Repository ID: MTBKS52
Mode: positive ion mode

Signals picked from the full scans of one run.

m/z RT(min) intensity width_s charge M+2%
100.507 6.37 1.7e1 13 - -
527.159 6.37 4.1e0 5 - -
159.964 6.38 1.5e1 8 - -
143.042 6.38 7.1e0 6 - -
129.998 6.39 5.8e0 4 - -
102.129 6.39 5.1e0 6 - -
677.260 6.40 8.1e0 4 - -
137.967 6.42 1.0e1 4 - -
100.009 6.42 6.1e0 2 - -
287.081 6.42 3.0e0 4 - -
258.893 6.44 1.4e1 4 - -
171.989 6.44 1.7e1 5 - -
149.955 6.44 8.3e0 3 - -
589.202 6.44 2.0e0 4 - -
729.206 6.45 2.5e1 3 - -
110.018 6.45 2.3e1 29 - -
156.965 6.45 1.2e1 11 - -
128.032 6.45 2.0e0 4 - -
731.239 6.46 5.1e0 4 - -
114.976 6.47 1.3e1 3 - -
140.960 6.48 6.2e0 3 - -
103.961 6.48 4.1e0 3 - -
110.963 6.48 2.0e0 5 - -
101.507 6.48 2.0e0 3 - -
139.992 6.49 1.6e1 10 - -
143.958 6.49 1.2e1 5 - -
142.976 6.50 7.1e0 8 - -
223.993 6.50 5.1e0 7 - -
126.956 6.51 9.1e0 5 - -
775.226 6.51 4.1e0 3 - -
154.994 6.52 1.6e1 5 - -
129.959 6.52 4.1e0 7 - -
550.272 6.52 2.0e0 4 - -
114.968 6.53 1.2e1 5 - -
112.515 6.53 7.1e0 6 - -
693.337 6.53 3.0e0 5 - -
131.970 6.54 6.1e0 4 - -
138.973 6.54 5.1e0 4 - -
114.076 6.54 3.0e0 4 - -
158.005 6.55 1.5e1 6 - -
130.010 6.55 1.0e1 4 - -
102.507 6.55 3.0e0 7 - -
163.946 6.55 2.0e0 4 - -
143.038 6.55 6.1e0 5 - -
100.011 6.55 5.1e0 7 - -
169.977 6.56 2.1e1 9 - -
111.984 6.56 1.9e1 7 - -
156.973 6.57 2.2e1 6 - -
149.956 6.57 8.1e0 3 - -
130.007 6.57 7.1e0 5 - -
101.068 6.57 5.1e0 4 - -
367.273 6.59 5.1e0 4 - -
208.943 6.59 4.1e0 4 - -
894.498 6.59 4.1e0 3 - -
389.256 6.60 6.9e0 4 - -
711.369 6.60 5.1e0 3 - -
764.400 6.61 1.4e1 3 - -
242.893 6.61 6.1e0 2 - -
124.963 6.61 4.1e0 4 - -
131.958 6.62 5.1e0 3 - -
143.959 6.64 1.2e1 5 - -
236.944 6.64 1.0e1 8 - -
199.989 6.64 8.1e0 5 - -
117.958 6.65 7.3e0 5 - -
129.949 6.65 5.1e0 6 - -
102.014 6.66 1.0e1 4 - -
204.970 6.66 4.1e0 5 - -
111.520 6.68 1.2e1 7 - -
137.983 6.68 6.1e0 2 - -
763.322 6.68 5.1e0 5 - -
114.970 6.69 1.2e1 4 - -
130.008 6.69 9.1e0 3 - -
112.016 6.71 3.7e1 50 - -
100.956 6.71 3.4e0 5 - -
101.509 6.72 4.1e0 4 - -
114.974 6.73 9.1e0 4 - -
110.521 6.73 8.1e0 4 - -
286.903 6.73 4.1e0 5 - -
110.019 6.74 2.1e1 3 - -
112.520 6.74 7.1e0 6 - -
102.020 6.74 4.5e0 3 - -
159.968 6.75 1.6e1 5 - -
140.957 6.75 5.1e0 4 - -
112.959 6.76 1.8e1 17 - -
199.990 6.76 8.1e0 4 - -
171.993 6.76 1.7e1 4 - -
182.967 6.76 1.2e1 7 - -
190.930 6.77 3.0e0 4 - -
110.022 6.78 2.6e1 6 - -
143.963 6.78 1.3e1 5 - -
154.989 6.79 1.4e1 4 - -
102.014 6.79 6.4e0 6 - -
187.964 6.80 5.1e0 9 - -
451.803 6.80 2.0e0 7 - -
169.973 6.81 1.7e1 4 - -
114.072 6.81 4.1e0 5 - -
114.976 6.82 1.2e1 4 - -
143.044 6.82 7.5e0 5 - -
204.968 6.82 5.7e0 5 - -
130.015 6.82 1.0e1 5 - -
